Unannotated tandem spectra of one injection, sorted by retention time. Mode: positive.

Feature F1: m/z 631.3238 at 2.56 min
<pre>
    183.0983	9
    213.0651	7
    227.0931	11
    229.1340	26
    244.1102	4
    255.0913	18
    272.1178	19
    358.1418	5
    375.1695	7
    403.1675	5
    518.2341	13
    614.2978	12
    615.2995	5
    631.3228	100
</pre>

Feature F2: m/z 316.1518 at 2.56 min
<pre>
    70.0209	15
    104.0157	5
    112.0515	9
    141.0713	4
    157.0794	5
    183.0985	14
    195.0518	8
    200.1270	20
    213.0648	22
    227.0934	9
    229.1338	6
    255.0902	12
    272.1181	100
    273.1206	11
</pre>

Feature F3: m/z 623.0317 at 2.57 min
<pre>
    289.9285	7
    331.9415	12
    351.9490	10
    393.9616	23
    413.9687	15
    415.9641	15
    455.9804	20
    457.9785	6
    475.9886	24
    477.9840	38
    540.0029	100
    541.0049	8
    558.0143	34
    623.0314	92
</pre>

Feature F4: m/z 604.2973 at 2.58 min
<pre>
    116.0355	22
    136.0439	69
    169.1064	77
    197.1046	81
    227.0820	92
    233.1082	78
    261.1057	100
    262.1088	16
    326.1584	88
    360.1810	36
    441.2279	25
    489.2301	68
    490.2335	24
    604.2967	35
</pre>

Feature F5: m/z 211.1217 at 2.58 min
<pre>
    70.0214	33
    86.0557	28
    98.0218	32
    114.0561	14
    126.0450	4
    137.0389	6
    138.0962	56
    139.1002	4
    153.0361	14
    154.0444	100
    155.0487	8
    155.1255	15
    183.1240	27
    211.1209	37
</pre>

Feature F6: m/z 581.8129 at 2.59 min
<pre>
    86.0194	15
    143.0510	16
    143.0872	44
    155.0520	18
    171.0496	44
    183.1242	41
    353.2071	31
    411.7191	43
    412.2199	18
    496.7562	100
    497.2581	60
    497.7595	14
    555.2868	47
    556.2883	16
</pre>

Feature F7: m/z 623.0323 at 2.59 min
<pre>
    289.9283	7
    331.9416	13
    351.9484	10
    393.9618	23
    413.9691	16
    415.9646	14
    455.9815	21
    457.9776	6
    475.9894	23
    477.9840	36
    540.0036	100
    541.0066	10
    558.0151	32
    623.0316	93
</pre>

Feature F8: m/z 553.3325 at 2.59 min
<pre>
    70.0209	11
    120.0464	13
    136.0434	13
    147.0463	22
    183.1237	15
    211.1216	26
    227.0832	8
    244.1103	100
    245.0948	45
    246.0982	6
    283.1275	6
    553.3326	8
</pre>

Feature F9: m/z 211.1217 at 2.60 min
<pre>
    70.0213	53
    72.0001	8
    86.0560	23
    98.0219	35
    114.0563	23
    127.0535	7
    138.0963	57
    153.0363	17
    154.0443	100
    155.0498	7
    155.1248	17
    166.0939	8
    183.1230	23
    211.1222	44
</pre>

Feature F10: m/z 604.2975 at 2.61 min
<pre>
    116.0357	21
    136.0434	63
    169.1067	71
    197.1048	71
    227.0814	91
    233.1087	72
    261.1065	97
    326.1586	100
    360.1812	44
    441.2284	19
    461.2336	20
    489.2303	74
    490.2293	17
    604.2978	29
</pre>

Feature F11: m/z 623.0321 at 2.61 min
<pre>
    289.9277	6
    331.9413	12
    333.9369	6
    351.9488	10
    393.9623	24
    413.9683	15
    415.9648	15
    455.9816	21
    475.9879	26
    477.9845	38
    540.0029	98
    541.0048	9
    558.0140	35
    623.0311	100
</pre>

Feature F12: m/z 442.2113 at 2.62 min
<pre>
    84.0039	28
    86.0560	37
    102.0172	30
    110.0352	65
    116.0353	44
    129.0695	42
    140.0395	36
    173.0652	100
    199.0482	27
    203.0792	67
    217.0603	47
    235.0986	32
    245.0585	51
    253.1104	25
</pre>

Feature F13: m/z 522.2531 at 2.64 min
<pre>
    86.0193	33
    86.0551	5
    132.0700	5
    136.0441	34
    143.0510	34
    143.0869	5
    171.0493	58
    172.0538	5
    189.0984	20
    193.0723	29
    302.1564	100
    303.1591	16
    327.1096	7
    345.1217	9
</pre>

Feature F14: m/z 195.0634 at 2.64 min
<pre>
    83.0186	6
    98.0234	7
    109.0048	5
    110.0352	28
    123.0084	17
    124.0789	4
    132.9260	9
    138.0344	100
    139.0371	9
    150.9400	9
    154.0459	5
    195.0635	18
</pre>

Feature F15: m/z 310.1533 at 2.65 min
<pre>
    70.0216	35
    84.0404	17
    98.9376	59
    104.0166	33
    110.0354	12
    116.9508	26
    120.0465	30
    129.0690	33
    130.0536	21
    147.0830	50
    217.1115	38
    226.1337	22
    244.1461	100
    303.1055	11
</pre>

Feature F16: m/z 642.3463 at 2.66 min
<pre>
    70.0211	8
    115.0517	14
    118.0516	7
    198.0996	26
    226.0976	100
    227.1005	13
    258.0901	9
    355.1494	42
    356.1529	11
    357.1655	15
    375.1765	9
    455.2078	17
    472.2345	87
    473.2374	23
</pre>

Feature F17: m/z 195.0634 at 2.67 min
<pre>
    70.0205	6
    83.0190	12
    98.0212	7
    110.0354	33
    123.0092	20
    124.0789	6
    132.9255	12
    138.0345	100
    139.0382	6
    150.9397	11
    154.0444	10
    195.0629	31
</pre>

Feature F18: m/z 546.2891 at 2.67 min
<pre>
    70.0209	17
    116.0354	13
    136.0439	25
    143.0858	9
    171.0504	11
    171.0854	10
    211.1211	11
    216.0765	10
    233.1079	100
    234.1107	13
    261.1059	52
    262.1057	9
    279.1161	17
    376.1762	13
</pre>

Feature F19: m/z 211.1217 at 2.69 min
<pre>
    70.0212	100
    72.0006	24
    86.0561	11
    98.0218	73
    110.0243	13
    114.0558	58
    127.0533	10
    138.0961	99
    153.0367	13
    154.0442	75
    155.1250	10
    166.0950	10
    183.1233	39
    211.1216	92
</pre>

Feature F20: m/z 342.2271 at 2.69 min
<pre>
    70.0210	29
    86.0558	14
    183.1236	15
    229.1339	100
    230.1372	9
</pre>

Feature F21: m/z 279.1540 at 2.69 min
<pre>
    84.0399	5
    86.0558	12
    91.0145	5
    98.9375	13
    103.0173	11
    107.0133	11
    116.9517	6
    120.0465	100
    121.0491	7
    129.0694	4
    136.0444	16
    204.1139	6
</pre>

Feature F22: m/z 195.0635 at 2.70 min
<pre>
    70.0214	5
    83.0192	7
    109.0033	9
    110.0350	29
    123.0088	17
    124.0781	7
    132.9263	11
    138.0343	100
    139.0374	5
    150.9386	11
    154.0454	9
    195.0630	24
</pre>

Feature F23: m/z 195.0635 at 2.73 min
<pre>
    70.0216	5
    83.0190	6
    98.0207	4
    110.0353	28
    123.0093	20
    124.0777	4
    132.9261	12
    138.0346	100
    139.0363	5
    150.9391	9
    154.0446	8
    195.0636	28
</pre>

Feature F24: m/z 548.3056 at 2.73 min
<pre>
    70.0205	16
    86.0560	12
    120.0448	8
    136.0434	48
    155.0517	9
    183.1236	100
    184.1283	9
    189.0984	31
    211.1217	52
    212.1246	8
    235.1238	32
    263.1205	9
    286.1604	88
    287.1640	19
</pre>

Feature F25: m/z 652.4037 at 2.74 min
<pre>
    147.0463	14
    169.1062	18
    185.1397	8
    197.1045	10
    213.1377	13
    227.0818	5
    244.1099	100
    245.1129	13
    310.1982	14
    440.2432	11
</pre>

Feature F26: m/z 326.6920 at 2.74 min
<pre>
    70.0212	38
    72.0373	18
    86.0560	24
    130.0170	34
    147.0461	68
    169.1064	56
    183.1239	8
    185.1394	48
    197.1047	17
    211.1219	9
    213.1375	26
    227.0822	27
    244.1099	100
    310.1985	8
</pre>

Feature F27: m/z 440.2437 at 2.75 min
<pre>
    70.0201	29
    86.0562	24
    110.0340	20
    120.0453	46
    129.0692	53
    130.0168	24
    147.0461	45
    155.0503	18
    171.0489	18
    197.1032	19
    206.0942	30
    244.1109	100
    245.1093	33
    286.1610	20
</pre>

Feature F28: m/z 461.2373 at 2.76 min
<pre>
    70.0211	19
    101.0336	8
    104.0156	5
    110.0351	4
    120.0463	12
    129.0698	10
    136.0432	5
    157.0682	54
    158.0715	6
    183.1226	4
    205.0773	18
    229.1336	100
    230.1383	12
    245.1085	5
</pre>

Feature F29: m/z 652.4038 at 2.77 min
<pre>
    70.0210	5
    147.0461	15
    169.1065	19
    185.1393	9
    197.1047	11
    213.1375	15
    227.0813	4
    244.1099	100
    245.1133	13
    310.1979	13
    440.2432	9
</pre>

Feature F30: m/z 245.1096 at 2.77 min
<pre>
    70.0210	16
    98.0218	9
    103.0168	9
    120.0464	57
    126.0449	4
    153.0370	19
    154.0441	100
    155.0477	6
    172.0850	19
    217.1114	7
    245.1080	7
</pre>

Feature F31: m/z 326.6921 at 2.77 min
<pre>
    70.0206	44
    72.0371	24
    84.0038	11
    86.0563	35
    120.0461	13
    129.0690	17
    130.0169	38
    147.0461	70
    169.1056	59
    185.1392	48
    197.1056	17
    213.1366	23
    227.0826	35
    244.1101	100
</pre>

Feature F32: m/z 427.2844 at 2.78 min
<pre>
    70.0211	26
    72.0373	5
    86.0562	11
    110.0356	8
    120.0458	5
    169.1061	8
    183.1242	8
    185.1397	13
    197.1024	4
    211.1229	5
    215.1168	100
    216.1198	12
    229.1347	5
</pre>

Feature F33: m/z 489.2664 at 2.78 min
<pre>
    70.0211	34
    86.0554	29
    110.0366	20
    116.0360	25
    120.0461	19
    129.0690	21
    136.0440	85
    183.1233	68
    211.1219	55
    233.1083	100
    234.1106	14
    245.1095	48
    261.1051	52
    279.1173	32
</pre>

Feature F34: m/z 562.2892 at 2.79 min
<pre>
    70.0212	8
    104.0158	11
    130.0534	7
    175.0809	12
    185.0667	23
    203.0795	11
    229.1340	100
    230.1373	14
    316.1186	5
    360.1842	8
</pre>

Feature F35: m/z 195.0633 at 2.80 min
<pre>
    70.0211	6
    83.0193	7
    88.9992	11
    109.0035	7
    110.0355	28
    116.9985	8
    123.0097	11
    132.9249	7
    134.0048	6
    138.0344	100
    139.0379	6
    150.9392	6
    154.0448	8
    195.0630	22
</pre>

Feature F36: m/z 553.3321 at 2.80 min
<pre>
    70.0210	8
    155.0531	8
    183.1231	10
    195.0529	8
    211.1211	13
    212.0807	32
    229.1339	100
    230.1369	11
    286.1620	10
    309.1324	10
    325.1722	13
    383.2195	15
    440.2433	14
    553.3292	14
</pre>

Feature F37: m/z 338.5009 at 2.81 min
<pre>
    70.0212	25
    84.0398	19
    110.0347	100
    120.0470	32
    129.0690	23
    130.0528	17
    147.0815	26
    155.0613	9
    217.1111	10
    226.1332	11
    244.1453	47
    266.1433	11
    292.9694	11
    313.1740	9
</pre>

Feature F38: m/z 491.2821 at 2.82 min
<pre>
    70.0210	15
    136.0438	51
    137.0472	5
    229.1338	100
    230.1367	14
    235.1240	16
</pre>

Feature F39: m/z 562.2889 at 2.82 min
<pre>
    70.0211	7
    104.0154	12
    130.0539	5
    175.0812	10
    185.0665	20
    203.0792	12
    229.1339	100
    230.1369	13
    360.1833	6
</pre>

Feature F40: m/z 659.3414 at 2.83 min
<pre>
    70.0211	5
    171.0856	4
    217.1117	21
    218.1149	5
    245.0943	100
    246.0975	13
    268.1473	9
    392.1725	5
    489.2288	12
</pre>

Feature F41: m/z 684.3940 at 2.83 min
<pre>
    86.0560	8
    185.1397	5
    213.0648	9
    215.1170	22
    230.0929	100
    231.0959	12
    243.1148	98
    244.1174	13
    329.1693	6
    356.2069	45
    357.2103	11
    427.2836	5
    455.2803	9
    681.3229	5
</pre>

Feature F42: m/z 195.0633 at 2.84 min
<pre>
    70.0209	5
    83.0204	11
    109.0036	6
    110.0351	29
    123.0088	18
    124.0784	6
    132.9257	8
    134.0038	6
    138.0347	100
    139.0360	5
    150.9385	7
    154.0448	7
    195.0640	24
</pre>

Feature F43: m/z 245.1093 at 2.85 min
<pre>
    70.0211	18
    98.0219	28
    103.0171	12
    120.0465	100
    121.0502	6
    126.0454	4
    153.0365	14
    154.0446	97
    155.0479	5
    172.0853	17
    217.1111	6
    245.1092	7
</pre>

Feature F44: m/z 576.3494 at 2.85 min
<pre>
    110.0352	37
    116.0354	16
    178.1080	20
    183.1239	67
    211.1216	72
    212.1254	11
    223.1342	100
    224.1370	15
    229.1342	11
    251.1318	76
    252.1346	12
    326.1945	32
    461.2820	11
    576.3485	11
</pre>

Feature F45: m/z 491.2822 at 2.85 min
<pre>
    70.0212	12
    120.0464	18
    136.0438	29
    154.0450	6
    217.1114	8
    229.1341	56
    230.1368	8
    235.1242	8
    245.1093	100
    246.1126	14
</pre>

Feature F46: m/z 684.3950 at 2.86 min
<pre>
    86.0555	13
    155.0524	20
    213.0638	12
    215.1156	20
    217.0964	34
    226.1341	9
    230.0930	100
    231.0962	13
    243.1143	100
    244.1157	17
    254.1310	15
    356.2069	47
    455.2797	10
    470.2531	10
</pre>

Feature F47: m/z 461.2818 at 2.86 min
<pre>
    70.0209	17
    110.0352	100
    120.0468	16
    138.0341	14
    178.1077	44
    183.1241	20
    223.1337	99
    224.1358	16
    245.1104	12
    251.1309	75
    263.1212	21
    264.0840	12
    319.0824	15
    360.1811	13
</pre>

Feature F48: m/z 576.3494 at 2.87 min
<pre>
    110.0352	43
    116.0356	16
    138.0346	8
    178.1078	26
    183.1238	69
    211.1218	65
    223.1344	100
    224.1366	14
    229.1342	11
    251.1318	68
    252.1345	11
    326.1947	25
    461.2815	9
    576.3483	9
</pre>

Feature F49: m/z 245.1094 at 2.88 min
<pre>
    70.0211	17
    98.0217	27
    103.0172	12
    120.0464	97
    121.0497	5
    137.0389	4
    153.0365	14
    154.0444	100
    155.0474	6
    172.0851	17
    217.1116	6
    245.1092	7
</pre>

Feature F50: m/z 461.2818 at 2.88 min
<pre>
    70.0211	19
    86.0561	17
    110.0353	100
    120.0467	14
    178.1078	43
    183.1241	14
    206.1066	11
    223.1344	99
    224.1367	12
    251.1311	54
    263.1199	25
    264.0854	11
    319.0830	17
    330.1769	12
</pre>

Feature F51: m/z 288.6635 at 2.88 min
<pre>
    70.0213	15
    86.0556	8
    110.0352	100
    111.0376	5
    116.0353	32
    138.0347	7
    178.1079	44
    179.1105	5
    206.1059	6
    223.1340	59
    224.1376	5
    251.1311	28
</pre>

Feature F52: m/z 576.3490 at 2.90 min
<pre>
    110.0353	40
    116.0356	16
    178.1076	24
    183.1238	67
    211.1216	70
    212.1252	10
    223.1340	100
    224.1366	13
    229.1344	13
    251.1317	72
    252.1346	12
    326.1939	27
    461.2816	9
    576.3474	9
</pre>

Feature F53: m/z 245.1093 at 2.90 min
<pre>
    70.0208	21
    86.0544	6
    91.0156	4
    98.0216	28
    103.0172	13
    120.0463	100
    121.0491	6
    125.0374	4
    137.0375	6
    153.0368	11
    154.0446	93
    155.0479	7
    172.0854	18
    217.1119	7
</pre>

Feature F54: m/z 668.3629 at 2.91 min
<pre>
    70.0210	4
    167.0544	10
    184.0822	11
    195.0525	8
    201.1003	11
    212.0808	55
    213.0843	6
    229.1343	100
    230.1372	13
    309.1337	8
    326.1586	6
    343.1846	6
    440.2444	31
    441.2451	8
</pre>

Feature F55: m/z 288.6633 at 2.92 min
<pre>
    70.0213	13
    86.0558	9
    110.0353	100
    111.0387	5
    116.0356	31
    138.0352	7
    178.1075	44
    179.1107	4
    206.1062	6
    223.1341	56
    224.1373	7
    251.1318	25
</pre>

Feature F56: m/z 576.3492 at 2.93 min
<pre>
    110.0351	46
    116.0360	15
    178.1076	31
    183.1236	73
    211.1213	71
    212.1241	9
    223.1339	100
    224.1373	14
    229.1338	14
    251.1316	72
    252.1340	12
    326.1942	30
    461.2812	11
    576.3473	12
</pre>

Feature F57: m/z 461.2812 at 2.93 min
<pre>
    70.0214	24
    84.0387	16
    86.0550	23
    110.0353	81
    120.0461	28
    129.0689	14
    136.0442	23
    159.0640	13
    169.1042	17
    178.1073	35
    183.1245	22
    211.1226	12
    223.1342	100
    251.1322	44
</pre>

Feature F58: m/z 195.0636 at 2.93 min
<pre>
    70.0212	5
    83.0186	6
    98.0211	5
    109.0034	5
    110.0351	23
    123.0095	16
    132.9272	7
    138.0347	100
    139.0387	7
    150.9398	9
    154.0458	6
    195.0632	26
</pre>

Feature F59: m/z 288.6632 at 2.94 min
<pre>
    70.0213	12
    86.0562	6
    110.0351	100
    111.0377	5
    116.0353	29
    138.0349	6
    178.1076	49
    183.1225	4
    206.1059	5
    223.1339	60
    224.1377	6
    251.1317	25
</pre>

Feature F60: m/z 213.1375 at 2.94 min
<pre>
    70.0213	11
    72.0371	38
    84.0394	13
    86.0562	31
    98.0207	9
    100.0380	9
    112.9990	14
    114.0558	19
    132.9251	7
    140.1120	100
    141.1157	13
    150.9381	8
    154.0439	9
    168.1112	17
</pre>

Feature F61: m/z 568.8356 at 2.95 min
<pre>
    70.0212	7
    129.0694	6
    133.0284	6
    213.0647	13
    226.0978	22
    230.0930	100
    231.0961	12
    339.1907	14
    468.2397	23
    469.2435	6
</pre>

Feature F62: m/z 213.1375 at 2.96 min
<pre>
    72.0008	12
    72.0370	31
    84.0395	11
    86.0560	23
    98.0217	6
    100.0383	9
    112.9987	16
    114.0557	24
    132.9254	7
    140.1121	100
    141.1149	10
    168.1108	22
    185.1393	9
    213.1360	8
</pre>

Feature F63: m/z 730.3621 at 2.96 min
<pre>
    70.0213	9
    129.0696	8
    147.0826	12
    217.1116	27
    218.1151	5
    226.1338	14
    244.1464	100
    245.1083	5
    245.1503	16
    340.1197	22
    391.2231	6
    459.2005	4
    488.2820	12
    730.3611	67
</pre>

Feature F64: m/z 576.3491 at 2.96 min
<pre>
    110.0350	44
    116.0353	18
    178.1078	23
    183.1241	79
    184.1270	9
    211.1212	72
    212.1240	11
    223.1341	100
    224.1367	14
    229.1333	12
    251.1317	88
    252.1353	9
    326.1947	30
    461.2813	9
</pre>

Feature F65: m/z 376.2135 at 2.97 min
<pre>
    70.0210	31
    86.0557	13
    103.0165	5
    120.0466	75
    121.0498	6
    129.0706	6
    183.1239	10
    217.1118	13
    226.0969	4
    229.1341	100
    230.1373	10
    292.9708	6
</pre>

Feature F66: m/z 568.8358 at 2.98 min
<pre>
    70.0210	8
    129.0695	7
    133.0285	7
    198.1006	4
    213.0649	15
    226.0975	23
    230.0930	100
    231.0962	11
    339.1908	15
    468.2400	24
    469.2441	6
</pre>

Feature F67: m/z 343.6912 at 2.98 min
<pre>
    70.0212	51
    112.0512	28
    120.0461	11
    127.0534	15
    142.0667	9
    155.0524	21
    157.0792	17
    169.0813	54
    186.1099	26
    197.0793	38
    214.1078	100
    217.1118	15
    229.1338	47
    311.1693	18
</pre>

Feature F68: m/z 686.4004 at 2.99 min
<pre>
    112.0513	3
    155.0527	3
    157.0797	3
    169.0808	6
    197.0793	7
    229.1346	14
    413.2210	5
    441.2169	3
    556.2872	4
    573.3124	12
    574.3148	4
    669.3730	14
    670.3759	5
    686.3994	100
</pre>

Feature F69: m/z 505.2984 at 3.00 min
<pre>
    70.0210	15
    86.0561	7
    136.0437	35
    183.1233	6
    229.1342	100
    230.1375	15
    249.1408	12
</pre>

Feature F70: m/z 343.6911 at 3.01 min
<pre>
    70.0212	66
    112.0514	31
    120.0467	12
    127.0533	17
    154.0681	10
    155.0524	22
    157.0799	18
    169.0811	57
    186.1098	28
    197.0794	39
    214.1078	100
    217.1120	18
    229.1340	40
    311.1686	18
</pre>

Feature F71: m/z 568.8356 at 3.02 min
<pre>
    70.0211	7
    86.0559	5
    129.0692	8
    133.0279	5
    213.0647	15
    226.0979	23
    227.0994	5
    230.0929	100
    231.0955	14
    339.1912	14
    468.2411	21
    469.2407	8
</pre>

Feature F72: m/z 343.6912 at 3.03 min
<pre>
    70.0211	60
    112.0516	29
    120.0463	12
    127.0531	14
    142.0666	8
    155.0529	19
    157.0792	17
    169.0811	52
    186.1099	26
    197.0795	40
    214.1078	100
    217.1117	17
    229.1342	38
    311.1682	16
</pre>

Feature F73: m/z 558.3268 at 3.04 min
<pre>
    70.0210	8
    126.0216	4
    136.0435	7
    167.0908	4
    171.1227	8
    195.0882	5
    199.1201	4
    217.1116	6
    263.1213	100
    264.1245	18
    360.1810	78
    361.1826	19
</pre>

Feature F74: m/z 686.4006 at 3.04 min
<pre>
    120.0471	4
    155.0532	5
    157.0789	4
    169.0819	5
    197.0789	8
    229.1344	11
    413.2206	5
    428.2047	7
    556.2838	4
    573.3118	11
    574.3157	4
    669.3748	15
    670.3748	6
    686.4003	100
</pre>

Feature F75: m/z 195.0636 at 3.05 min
<pre>
    70.0215	5
    83.0191	5
    98.0213	4
    109.0035	6
    110.0352	28
    123.0082	14
    132.9261	6
    138.0348	100
    139.0378	8
    150.9387	9
    154.0445	9
    195.0634	23
</pre>

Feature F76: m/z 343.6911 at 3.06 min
<pre>
    70.0212	62
    112.0515	31
    120.0467	16
    127.0535	12
    142.0664	10
    155.0529	18
    157.0795	19
    169.0811	58
    186.1099	23
    197.0797	35
    214.1077	100
    217.1115	16
    229.1334	41
    311.1684	15
</pre>

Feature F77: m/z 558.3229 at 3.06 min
<pre>
    70.0212	11
    136.0437	52
    155.0528	11
    183.1242	12
    217.1113	32
    235.1242	26
    244.1460	19
    245.1090	14
    263.1212	61
    264.1233	12
    337.2122	30
    360.1807	100
    361.1839	22
    365.2079	23
</pre>

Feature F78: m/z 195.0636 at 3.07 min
<pre>
    72.8936	5
    83.0192	6
    109.0024	4
    110.0353	26
    123.0086	15
    132.9268	5
    138.0348	100
    139.0379	8
    150.9390	9
    154.0427	6
    195.0641	20
</pre>

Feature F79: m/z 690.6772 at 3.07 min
<pre>
    120.0468	21
    195.0880	17
    226.0985	23
    269.0894	21
    323.1578	21
    331.1492	44
    380.1622	15
    395.2200	15
    428.2071	100
    429.2098	22
    673.3436	16
    682.3526	15
    687.4028	40
    688.4025	18
</pre>

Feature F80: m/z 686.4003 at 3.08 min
<pre>
    120.0468	14
    226.0978	17
    229.1348	18
    269.0894	17
    278.1346	11
    331.1484	18
    363.1678	11
    380.1619	11
    397.1559	11
    428.2070	36
    429.2127	10
    573.3133	12
    669.3694	12
    686.3995	100
</pre>

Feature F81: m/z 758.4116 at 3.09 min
<pre>
    70.0210	4
    199.0841	12
    217.1115	20
    227.0816	30
    229.0979	7
    245.1088	14
    247.1103	5
    268.1486	9
    344.1702	100
    345.1728	17
    491.2455	7
    588.3011	28
    589.3036	13
    758.4109	5
</pre>

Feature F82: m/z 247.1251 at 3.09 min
<pre>
    72.0369	8
    91.0138	7
    103.0171	15
    105.0332	7
    112.9990	16
    117.0349	6
    120.0463	100
    121.0500	7
    129.0369	5
    156.0605	4
    174.1008	51
    175.1049	5
</pre>

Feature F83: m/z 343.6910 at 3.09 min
<pre>
    70.0212	50
    112.0509	31
    120.0464	20
    155.0523	24
    157.0791	17
    169.0816	49
    186.1099	28
    197.0791	50
    214.1085	100
    217.1121	16
    229.1342	52
    303.0883	18
    311.1682	25
    321.0985	40
</pre>

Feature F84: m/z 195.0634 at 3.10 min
<pre>
    70.0211	5
    83.0199	6
    110.0349	26
    123.0093	12
    132.9256	6
    138.0347	100
    150.9391	7
    154.0428	4
    195.0638	24
</pre>

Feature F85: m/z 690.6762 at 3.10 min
<pre>
    120.0469	21
    195.0889	13
    199.0846	15
    226.0979	20
    269.0899	17
    278.1333	14
    323.1587	23
    331.1484	39
    364.1768	46
    397.1585	13
    428.2061	100
    429.2097	23
    682.3515	12
    687.3989	21
</pre>

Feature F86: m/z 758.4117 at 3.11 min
<pre>
    70.0215	6
    199.0838	14
    217.1119	22
    227.0818	33
    229.0977	9
    245.1088	15
    247.1100	6
    268.1482	10
    326.1581	5
    344.1699	100
    345.1731	19
    491.2466	7
    588.3008	27
    589.3022	11
</pre>

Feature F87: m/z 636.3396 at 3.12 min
<pre>
    70.0214	9
    116.0356	13
    120.0461	17
    136.0436	12
    233.1084	100
    233.1440	20
    234.1122	20
    261.1051	67
    261.1417	18
    262.1089	12
    279.1179	21
    358.2005	6
    376.1761	22
    377.1790	8
</pre>

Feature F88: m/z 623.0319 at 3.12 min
<pre>
    217.1119	11
    289.9279	10
    331.9417	11
    351.9493	9
    393.9619	24
    413.9695	16
    415.9644	13
    455.9828	20
    475.9890	23
    477.9846	38
    540.0032	100
    541.0061	9
    558.0151	32
    623.0314	98
</pre>

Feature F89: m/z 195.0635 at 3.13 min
<pre>
    83.0189	7
    109.0025	6
    110.0357	29
    123.0092	15
    132.9262	4
    138.0348	100
    139.0379	7
    142.9229	4
    150.9387	6
    154.0438	6
    195.0634	28
</pre>

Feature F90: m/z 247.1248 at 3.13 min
<pre>
    70.0222	6
    72.0368	6
    84.9982	5
    98.0216	9
    98.9387	6
    103.0168	15
    105.0310	6
    110.0352	5
    112.9972	7
    120.0462	100
    120.9443	5
    129.0368	7
    154.0430	21
    174.1015	24
</pre>

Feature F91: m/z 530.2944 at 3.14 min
<pre>
    70.0213	12
    120.0464	9
    127.0535	37
    155.0525	51
    156.0555	4
    183.1241	5
    217.1116	4
    229.1340	100
    230.1373	13
    284.1236	8
    302.1350	5
</pre>

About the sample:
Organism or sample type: Paenibacillus
Instrument: impact HD
Preparation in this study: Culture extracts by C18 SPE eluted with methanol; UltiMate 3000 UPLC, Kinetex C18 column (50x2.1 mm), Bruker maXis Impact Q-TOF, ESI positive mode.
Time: 96 h
Material: bacterial culture extract
Medium: BHI
Study: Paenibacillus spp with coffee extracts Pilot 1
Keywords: Paenibacillus, Coffee
